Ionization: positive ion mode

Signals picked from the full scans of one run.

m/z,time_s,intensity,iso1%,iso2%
131.534,915,8.1e0,-,-
100.017,915,6.0e1,-,-
616.533,915,3.1e1,-,-
664.623,915,3.1e1,-,-
525.476,915,3.0e1,-,-
244.875,915,1.8e1,-,-
514.492,915,1.6e1,-,-
182.963,916,6.0e1,-,-
145.959,916,5.4e1,-,-
592.532,916,4.7e1,-,-
633.572,916,2.6e1,-,-
586.497,916,2.6e1,61,-
114.020,916,2.8e1,-,-
544.466,916,2.5e1,-,-
628.535,916,2.1e1,-,-
578.528,917,5.4e1,-,-
554.528,917,3.8e1,-,-
582.563,917,3.7e1,-,-
662.608,917,3.6e1,-,-
591.518,917,2.8e1,-,-
506.444,917,2.7e1,-,-
621.578,917,2.1e1,-,-
113.972,917,1.7e1,-,-
626.511,917,1.7e1,-,-
675.603,917,1.6e1,-,-
538.501,917,5.7e1,-,-
606.558,917,5.2e1,-,-
590.526,917,4.4e1,-,-
100.962,917,3.0e1,-,-
146.984,917,2.5e1,-,-
575.504,917,2.1e1,-,-
102.511,917,1.5e1,-,-
241.877,917,1.4e1,-,-
619.557,918,2.6e1,-,-
623.591,918,2.3e1,-,-
637.619,918,1.6e1,-,-
603.378,918,1.3e1,-,-
552.520,918,5.4e1,-,-
559.103,918,3.7e1,-,-
637.583,918,2.1e1,-,-
543.180,918,1.9e1,-,-
485.251,918,1.6e1,-,-
556.439,918,1.2e1,-,-
536.487,919,5.4e1,-,-
690.627,919,3.0e1,-,-
482.445,919,2.7e1,-,-
498.477,919,2.5e1,-,-
117.968,919,2.2e1,-,-
513.488,919,1.5e1,-,-
608.576,919,4.6e1,-,-
245.875,919,3.6e1,-,-
572.483,919,2.8e1,-,-
672.599,919,2.7e1,-,-
528.521,919,1.4e1,-,-
484.461,920,3.1e1,-,-
549.489,920,3.0e1,-,-
182.195,920,1.2e1,-,-
341.884,920,7.5e0,-,-
508.451,920,5.0e1,-,-
594.554,920,4.9e1,-,-
145.958,920,4.8e1,-,-
628.533,920,3.0e1,-,-
690.641,920,2.7e1,-,-
600.517,920,2.4e1,-,-
661.598,920,1.9e1,-,-
547.462,920,1.9e1,-,-
714.652,920,1.7e1,-,-
633.377,920,1.7e1,-,-
301.127,920,1.2e1,-,-
483.437,920,1.2e1,-,-
580.544,921,5.6e1,-,-
576.516,921,4.9e1,-,-
565.514,921,2.9e1,-,-
422.324,921,2.6e1,-,-
523.479,921,2.5e1,-,-
686.607,921,2.2e1,-,-
256.909,921,2.2e1,-,-
450.369,921,2.0e1,-,-
102.132,921,1.6e1,-,-
137.966,921,8.1e0,-,-
588.508,921,5.1e1,-,-
602.532,921,4.0e1,-,-
508.239,921,3.7e1,-,-
541.167,921,3.4e1,-,-
616.545,921,3.3e1,-,-
558.473,921,2.1e1,-,-
615.516,921,1.4e1,-,-
571.463,921,1.2e1,-,-
526.496,922,4.5e1,-,-
138.983,922,3.3e1,-,-
619.568,922,3.3e1,-,-
593.539,922,3.0e1,-,-
146.978,922,2.5e1,-,-
715.152,922,2.5e1,-,-
658.583,922,2.2e1,-,-
673.588,922,1.9e1,-,-
167.988,922,1.7e1,-,-
636.596,922,4.9e1,-,-
604.533,922,4.7e1,-,-
546.469,922,3.7e1,-,-
534.465,922,3.6e1,-,-
532.451,922,3.5e1,-,-
244.879,922,2.0e1,-,-
663.601,922,2.0e1,-,-
156.991,922,1.9e1,-,-
223.988,923,4.5e1,-,-
632.572,923,4.4e1,-,-
646.590,923,4.4e1,63,-
537.481,923,3.0e1,-,-
515.326,923,2.5e1,-,-
535.472,923,2.2e1,-,-
573.486,923,1.9e1,-,-
468.434,923,1.8e1,-,-
493.416,923,1.1e1,-,-
452.409,923,9.1e0,-,-
634.594,923,4.7e1,-,-
596.564,923,4.5e1,-,-
662.617,923,4.4e1,-,-
614.522,923,3.5e1,-,-
520.450,923,3.3e1,-,-
658.574,923,3.1e1,-,-
273.152,923,1.7e1,-,-
497.459,923,1.4e1,-,-
655.597,923,1.2e1,-,-
622.577,924,5.5e1,-,-
522.470,924,5.2e1,-,-
618.553,924,4.6e1,-,-
494.794,924,1.8e1,-,-
574.497,924,4.7e1,-,-
568.546,924,4.5e1,-,-
115.971,924,4.2e1,-,-
630.557,924,4.1e1,-,-
520.458,924,3.6e1,-,-
664.618,924,3.4e1,-,-
586.497,924,3.1e1,-,-
581.539,924,2.7e1,-,-
635.573,924,2.3e1,-,-
519.420,924,9.1e0,-,-
548.485,925,5.7e1,-,-
567.530,925,3.2e1,-,-
570.547,925,2.6e1,-,-
569.539,925,1.9e1,-,-
533.458,925,1.6e1,-,-
471.452,925,1.0e1,-,-
609.572,925,3.2e1,-,-
551.514,925,3.0e1,-,-
506.441,925,2.5e1,-,-
125.980,925,1.2e1,-,-
588.503,926,4.1e1,-,-
676.606,926,3.2e1,-,-
767.393,926,1.3e1,-,-
383.260,926,5.6e1,-,-
182.961,926,4.9e1,-,-
621.579,926,3.2e1,-,-
117.966,926,2.2e1,-,-
124.967,926,1.3e1,-,-
624.583,927,4.0e1,-,-
471.299,927,3.4e1,-,-
647.576,927,3.1e1,-,-
686.605,927,2.6e1,-,-
149.024,927,1.1e1,-,-
636.603,927,4.9e1,-,-
644.558,927,3.4e1,-,-
651.616,927,2.9e1,-,-
560.481,928,4.4e1,-,-
632.565,928,4.1e1,-,-
313.265,928,4.0e1,-,-
539.501,928,3.6e1,-,-
652.629,928,3.2e1,-,-
692.646,928,2.7e1,-,-
625.605,928,2.1e1,-,-
102.134,928,1.4e1,-,-
620.564,928,5.6e1,-,-
634.580,928,4.4e1,-,-
494.430,928,3.3e1,-,-
677.619,928,2.6e1,-,-
114.022,928,2.2e1,-,-
338.327,928,1.8e1,-,-
100.957,928,1.3e1,-,-
490.418,928,1.3e1,-,-
455.285,928,1.2e1,-,-
506.435,929,2.9e1,-,-
546.459,929,2.8e1,-,-
480.418,929,2.0e1,-,-
541.191,929,1.6e1,-,-
620.573,930,5.4e1,-,-
648.597,930,5.2e1,-,-
582.554,930,4.8e1,-,-
629.533,930,1.8e1,-,-
611.480,930,7.3e0,-,-
674.604,930,3.6e1,-,-
498.479,930,3.1e1,-,-
572.486,930,3.0e1,-,-
453.768,930,2.3e1,-,-
588.510,931,5.1e1,-,-
603.528,931,2.8e1,-,-
643.550,931,2.1e1,-,-
468.425,931,2.1e1,-,-
286.897,931,1.9e1,-,-
634.588,931,5.8e1,-,-
534.472,931,4.8e1,47,-
664.620,931,4.3e1,-,-
512.484,931,3.9e1,-,-
927.175,931,2.4e1,-,-
518.438,931,2.2e1,-,-
638.603,932,3.9e1,-,-
532.454,932,3.0e1,-,-
427.282,932,2.5e1,-,-
651.603,932,2.4e1,-,-
573.483,932,1.7e1,-,-
674.625,932,3.9e1,-,-
660.601,932,3.7e1,-,-
617.538,932,3.1e1,-,-
165.995,932,2.5e1,-,-
675.605,932,2.4e1,-,-
689.624,932,2.1e1,-,-
157.086,932,9.1e0,-,-
636.608,933,5.0e1,-,-
596.569,933,4.4e1,-,-
284.906,933,2.5e1,-,-
114.020,933,2.2e1,-,-
100.961,933,1.5e1,-,-
156.998,933,1.0e1,-,-
630.550,933,4.1e1,-,-
624.599,933,3.9e1,-,-
245.874,933,3.4e1,-,-
684.592,933,2.9e1,-,-
653.638,933,2.0e1,-,-
612.612,933,1.8e1,-,-
182.194,933,1.7e1,-,-
301.131,933,1.6e1,-,-
744.479,933,1.4e1,-,-
102.083,933,7.5e0,-,-
568.539,934,5.5e1,-,-
383.257,934,3.1e1,-,-
284.899,934,2.7e1,-,-
582.550,934,4.8e1,-,-
644.559,934,3.3e1,-,-
728.637,934,1.7e1,-,-
533.451,934,1.5e1,-,-
117.964,934,1.4e1,-,-
313.896,934,1.0e1,-,-
649.604,935,3.3e1,-,-
146.981,935,3.1e1,-,-
313.257,935,2.7e1,-,-
529.509,935,1.4e1,-,-
559.327,935,1.3e1,-,-
541.170,935,1.1e1,-,-
546.473,935,3.0e1,-,-
730.665,935,2.3e1,-,-
629.541,935,1.9e1,-,-
514.500,935,1.6e1,-,-
101.969,935,1.3e1,-,-
186.155,935,1.1e1,-,-
618.557,936,5.4e1,-,-
338.327,936,4.5e1,-,-
706.629,936,2.3e1,-,-
611.603,936,2.2e1,-,-
712.613,936,2.1e1,-,-
468.433,936,1.8e1,-,-
602.524,936,5.2e1,-,-
524.480,936,5.2e1,-,-
688.628,936,3.5e1,-,-
690.626,936,3.4e1,-,-
595.553,936,3.0e1,-,-
103.962,936,1.9e1,-,-
715.623,936,1.5e1,-,-
486.477,936,1.3e1,-,-
171.150,936,9.1e0,-,-
632.568,937,5.5e1,-,-
646.586,937,5.3e1,-,-
619.556,937,4.2e1,-,-
661.416,937,2.0e1,-,-
573.484,937,1.6e1,-,-
928.187,937,9.1e0,-,-
622.585,937,5.8e1,-,-
648.602,937,5.2e1,-,-
522.468,937,4.2e1,-,-
605.545,937,4.1e1,-,-
638.611,937,4.1e1,-,-
512.485,937,3.5e1,-,-
537.479,937,3.0e1,-,-
413.257,937,2.9e1,-,-
651.604,937,2.4e1,-,-
685.602,937,1.9e1,-,-
722.686,937,1.7e1,-,-
719.679,937,1.4e1,-,-
603.352,937,8.1e0,-,-
604.547,938,6.1e1,-,-
144.986,938,5.9e1,-,-
524.490,938,5.6e1,-,-
620.562,938,5.5e1,-,-
624.600,938,4.6e1,-,-
508.460,938,4.2e1,-,-
591.534,938,3.8e1,-,-
142.994,938,2.9e1,-,-
670.568,938,2.9e1,-,-
665.618,938,2.4e1,-,-
653.621,938,2.3e1,-,-
724.622,938,1.7e1,-,-
571.456,938,1.4e1,-,-
102.089,938,1.3e1,-,-
733.663,938,9.1e0,-,-
522.476,938,5.4e1,51,-
579.531,938,4.7e1,-,-
186.980,938,4.4e1,-,-
539.501,938,3.9e1,-,-
700.621,938,2.9e1,-,-
625.595,938,2.7e1,-,-
634.583,939,6.1e1,-,-
548.476,939,5.6e1,-,-
660.591,939,4.4e1,-,-
658.576,939,3.9e1,-,-
589.514,939,3.2e1,-,-
112.520,939,4.5e1,-,-
628.548,940,3.6e1,-,-
546.462,940,3.3e1,-,-
631.556,940,2.8e1,-,-
684.587,940,2.2e1,-,-
509.457,940,1.9e1,-,-
513.494,940,1.9e1,-,-
114.019,940,1.4e1,-,-
510.469,940,5.6e1,-,-
553.522,940,3.8e1,-,-
558.466,940,2.8e1,-,-
508.249,940,1.3e1,-,-
338.332,941,5.0e1,-,-
534.470,941,4.5e1,-,-
577.513,941,4.2e1,-,-
586.483,941,4.0e1,-,-
145.958,941,3.8e1,-,-
617.540,941,3.3e1,-,-
575.492,941,3.1e1,-,-
668.570,941,2.4e1,-,-
519.437,941,1.3e1,-,-
574.500,941,5.2e1,-,-
243.877,941,4.9e1,-,-
614.528,941,3.6e1,-,-
698.607,941,1.7e1,-,-
526.497,942,5.0e1,-,-
582.560,942,4.7e1,-,-
605.538,942,4.2e1,-,-
561.473,942,2.9e1,-,-
537.484,942,2.8e1,-,-
643.550,942,2.3e1,-,-
273.161,942,1.8e1,-,-
495.439,942,1.6e1,-,-
632.576,942,5.4e1,-,-
588.511,942,5.3e1,-,-
560.485,942,5.0e1,-,-
676.621,942,4.7e1,-,-
603.519,942,3.2e1,-,-
647.576,942,3.2e1,-,-
523.465,942,2.7e1,-,-
664.619,943,4.5e1,-,-
551.502,943,4.4e1,-,-
563.496,943,4.3e1,-,-
182.963,943,4.1e1,-,-
520.453,943,3.4e1,-,-
686.613,943,3.1e1,-,-
482.443,943,3.0e1,-,-
700.637,943,2.4e1,-,-
470.458,943,2.3e1,-,-
497.457,943,2.2e1,-,-
716.643,943,2.2e1,-,-
544.451,943,1.7e1,-,-
662.613,943,5.0e1,-,-
674.609,943,4.8e1,-,-
630.548,943,3.7e1,-,-
593.543,943,3.5e1,-,-
145.962,944,3.9e1,-,-
512.478,944,3.8e1,-,-
656.557,944,3.4e1,-,-
600.509,944,3.4e1,-,-
542.539,944,2.6e1,-,-
670.577,944,2.5e1,-,-
601.496,944,2.1e1,-,-
105.961,944,1.4e1,-,-
634.587,944,6.1e1,-,-
508.452,944,3.9e1,-,-
568.411,944,2.6e1,-,-
643.561,944,2.3e1,-,-
103.963,944,1.9e1,-,-
712.610,944,1.6e1,-,-
500.480,944,1.5e1,-,-
616.534,945,5.1e1,-,-
186.981,945,4.1e1,-,-
633.572,945,3.3e1,-,-
494.441,945,2.7e1,-,-
406.309,945,2.6e1,-,-
685.593,945,2.3e1,-,-
485.446,945,1.1e1,-,-
586.497,945,3.3e1,-,-
577.508,945,3.2e1,-,-
245.872,945,2.1e1,-,-
215.121,945,1.7e1,-,-
138.984,945,1.6e1,-,-
650.619,946,5.8e1,-,-
672.600,946,4.6e1,-,-
560.472,946,3.8e1,-,-
